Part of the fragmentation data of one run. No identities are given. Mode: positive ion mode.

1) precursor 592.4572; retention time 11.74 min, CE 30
major, 20-50%	101.034
dominant, above 50% of base peak	94.923; 123.852; 305.140; 333.974; 408.978; 529.775

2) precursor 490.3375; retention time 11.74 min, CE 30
dominant, above 50% of base peak	88.112; 97.065; 154.854; 338.409; 474.722

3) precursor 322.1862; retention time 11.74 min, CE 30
dominant, above 50% of base peak	50.703; 102.225; 128.106

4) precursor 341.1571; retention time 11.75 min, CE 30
dominant, above 50% of base peak	105.511; 166.882; 286.057

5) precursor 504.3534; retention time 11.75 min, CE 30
dominant, above 50% of base peak	59.060; 74.263; 88.112; 88.202; 207.577; 373.752

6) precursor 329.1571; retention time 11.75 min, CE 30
dominant, above 50% of base peak	55.078; 97.065; 160.342; 254.467; 272.301

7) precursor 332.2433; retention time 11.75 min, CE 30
dominant, above 50% of base peak	86.275; 106.359; 129.601; 169.087; 276.302

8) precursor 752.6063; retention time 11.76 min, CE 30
dominant, above 50% of base peak	184.073

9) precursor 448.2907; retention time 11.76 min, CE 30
major, 20-50%	62.083; 97.064; 252.145
dominant, above 50% of base peak	88.112

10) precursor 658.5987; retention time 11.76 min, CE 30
major, 20-50%	145.073; 160.852
dominant, above 50% of base peak	89.060; 133.086

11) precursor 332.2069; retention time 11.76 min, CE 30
dominant, above 50% of base peak	54.959; 56.084; 63.031; 71.924; 149.950

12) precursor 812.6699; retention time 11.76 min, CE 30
trace, below 5%	186.077
minor, 5-20%	185.077; 754.617
dominant, above 50% of base peak	184.073

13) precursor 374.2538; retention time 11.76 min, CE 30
dominant, above 50% of base peak	68.983; 78.986; 88.112; 124.148; 161.969; 254.122; 316.656

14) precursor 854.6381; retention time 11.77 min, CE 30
trace, below 5%	185.077
minor, 5-20%	684.876; 796.583
dominant, above 50% of base peak	184.073

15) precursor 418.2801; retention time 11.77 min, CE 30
dominant, above 50% of base peak	88.112; 190.934; 211.858; 231.904; 256.742; 347.229

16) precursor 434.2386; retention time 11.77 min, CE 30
major, 20-50%	118.024; 152.975; 167.073
dominant, above 50% of base peak	88.112; 97.101; 325.720

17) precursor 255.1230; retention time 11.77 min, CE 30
dominant, above 50% of base peak	62.667; 74.000; 94.262; 185.555; 190.757; 195.139; 227.710; 252.313

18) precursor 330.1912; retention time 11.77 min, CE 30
dominant, above 50% of base peak	114.497; 153.814; 309.677; 317.926

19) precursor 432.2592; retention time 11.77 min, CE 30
major, 20-50%	75.022; 109.112; 119.085; 132.089; 406.413
dominant, above 50% of base peak	88.112

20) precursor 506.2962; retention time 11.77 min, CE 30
dominant, above 50% of base peak	54.049; 88.112; 95.085; 354.120

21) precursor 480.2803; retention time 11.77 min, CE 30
dominant, above 50% of base peak	58.558; 72.681; 82.239; 87.334; 148.210; 421.771

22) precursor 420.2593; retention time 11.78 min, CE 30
dominant, above 50% of base peak	75.102; 111.026; 147.881; 154.121; 154.851

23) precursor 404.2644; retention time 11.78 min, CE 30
major, 20-50%	126.662
dominant, above 50% of base peak	60.065; 88.112; 147.580; 231.590; 261.447

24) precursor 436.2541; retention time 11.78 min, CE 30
major, 20-50%	99.939; 116.933; 121.895; 253.966; 393.463
dominant, above 50% of base peak	149.023

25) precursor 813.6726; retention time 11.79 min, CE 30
trace, below 5%	146.982
minor, 5-20%	186.078; 755.630
major, 20-50%	185.076
dominant, above 50% of base peak	184.073

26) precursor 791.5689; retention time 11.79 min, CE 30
minor, 5-20%	141.063; 146.982; 298.837; 319.887; 345.897; 690.887; 791.573
major, 20-50%	86.097; 184.073
dominant, above 50% of base peak	162.956; 732.498

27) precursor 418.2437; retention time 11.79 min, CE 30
dominant, above 50% of base peak	88.112; 101.113; 132.837; 303.675

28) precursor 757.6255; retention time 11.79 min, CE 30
minor, 5-20%	187.081
major, 20-50%	185.077; 186.078
dominant, above 50% of base peak	184.073

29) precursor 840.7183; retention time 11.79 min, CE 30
major, 20-50%	94.347; 111.149; 143.738; 148.038
dominant, above 50% of base peak	184.074

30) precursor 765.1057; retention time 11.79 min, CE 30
trace, below 5%	464.312
minor, 5-20%	86.096; 511.392; 570.549; 592.531; 593.534; 716.522; 717.522
major, 20-50%	146.981
dominant, above 50% of base peak	184.073

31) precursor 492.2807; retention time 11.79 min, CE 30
dominant, above 50% of base peak	54.591; 60.853; 73.863; 137.478; 142.791; 281.071; 319.111

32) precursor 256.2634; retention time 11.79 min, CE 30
minor, 5-20%	51.159; 89.023; 230.722
dominant, above 50% of base peak	256.263

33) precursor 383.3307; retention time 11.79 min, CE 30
major, 20-50%	73.914; 83.877; 84.113; 251.981; 294.968
dominant, above 50% of base peak	383.330

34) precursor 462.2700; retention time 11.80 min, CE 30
dominant, above 50% of base peak	61.602; 83.375; 88.111; 173.872; 234.310; 255.605; 311.409; 337.842; 374.516

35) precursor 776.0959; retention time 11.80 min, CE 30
trace, below 5%	474.298
minor, 5-20%	571.550; 717.525
major, 20-50%	86.096; 570.547; 593.533; 716.522
dominant, above 50% of base peak	146.982; 592.529

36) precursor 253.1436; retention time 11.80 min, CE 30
dominant, above 50% of base peak	58.004; 208.821; 217.160; 231.964

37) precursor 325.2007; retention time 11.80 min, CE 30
dominant, above 50% of base peak	85.098; 104.418; 139.638

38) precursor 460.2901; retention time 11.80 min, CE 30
dominant, above 50% of base peak	159.065; 174.037; 175.788; 292.310

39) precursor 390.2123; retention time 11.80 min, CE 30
minor, 5-20%	50.242; 93.960; 96.569; 242.461; 297.526
dominant, above 50% of base peak	149.023

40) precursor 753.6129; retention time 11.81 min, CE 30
dominant, above 50% of base peak	184.073

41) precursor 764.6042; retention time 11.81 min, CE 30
trace, below 5%	185.077; 464.313; 570.551
minor, 5-20%	86.096; 511.386; 592.530; 716.526
major, 20-50%	146.982
dominant, above 50% of base peak	184.073

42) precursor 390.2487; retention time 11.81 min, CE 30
minor, 5-20%	71.085; 167.034; 191.075
dominant, above 50% of base peak	149.023

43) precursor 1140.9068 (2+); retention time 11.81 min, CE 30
trace, below 5%	184.052; 512.395; 593.532; 1140.902
minor, 5-20%	464.315; 511.388; 570.552; 716.519; 717.527; 753.613; 776.606
major, 20-50%	592.527; 775.596
dominant, above 50% of base peak	184.073

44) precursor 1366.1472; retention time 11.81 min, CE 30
dominant, above 50% of base peak	142.871; 168.777; 184.075; 276.519; 311.320

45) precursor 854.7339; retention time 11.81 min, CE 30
minor, 5-20%	107.593; 116.350; 196.858; 262.432; 674.141
dominant, above 50% of base peak	184.073

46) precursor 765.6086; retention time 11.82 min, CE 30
trace, below 5%	339.291
minor, 5-20%	86.096; 185.077; 511.390; 570.547; 571.552; 592.530; 593.536; 625.522; 716.519; 717.528
major, 20-50%	146.982
dominant, above 50% of base peak	184.073

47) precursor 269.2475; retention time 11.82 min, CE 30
dominant, above 50% of base peak	59.967; 161.984; 177.165; 228.098

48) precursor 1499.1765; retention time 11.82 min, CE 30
minor, 5-20%	746.573; 753.604
dominant, above 50% of base peak	184.073

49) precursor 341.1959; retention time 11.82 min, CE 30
dominant, above 50% of base peak	54.446; 60.284; 78.904; 134.311

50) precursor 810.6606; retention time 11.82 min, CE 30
trace, below 5%	185.077
dominant, above 50% of base peak	184.073

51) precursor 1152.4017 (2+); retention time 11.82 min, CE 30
trace, below 5%	184.074; 247.652; 553.834; 571.550; 669.308
minor, 5-20%	717.524; 774.593; 777.616; 1528.189; 2216.771
major, 20-50%	570.546; 593.535; 776.599
dominant, above 50% of base peak	592.531; 716.522; 775.593

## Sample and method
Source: Caenorhabditis elegans
MS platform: Thermo Orbitrap ID-X Tribrid
Time: day 1 adult
Genotype: osm-8(dr170) mutant
Medium: NGM plates with OP50, 51 mM NaCl
Method: positive mode lipidomics, C18
Material: whole worms (day 1 adults)
Run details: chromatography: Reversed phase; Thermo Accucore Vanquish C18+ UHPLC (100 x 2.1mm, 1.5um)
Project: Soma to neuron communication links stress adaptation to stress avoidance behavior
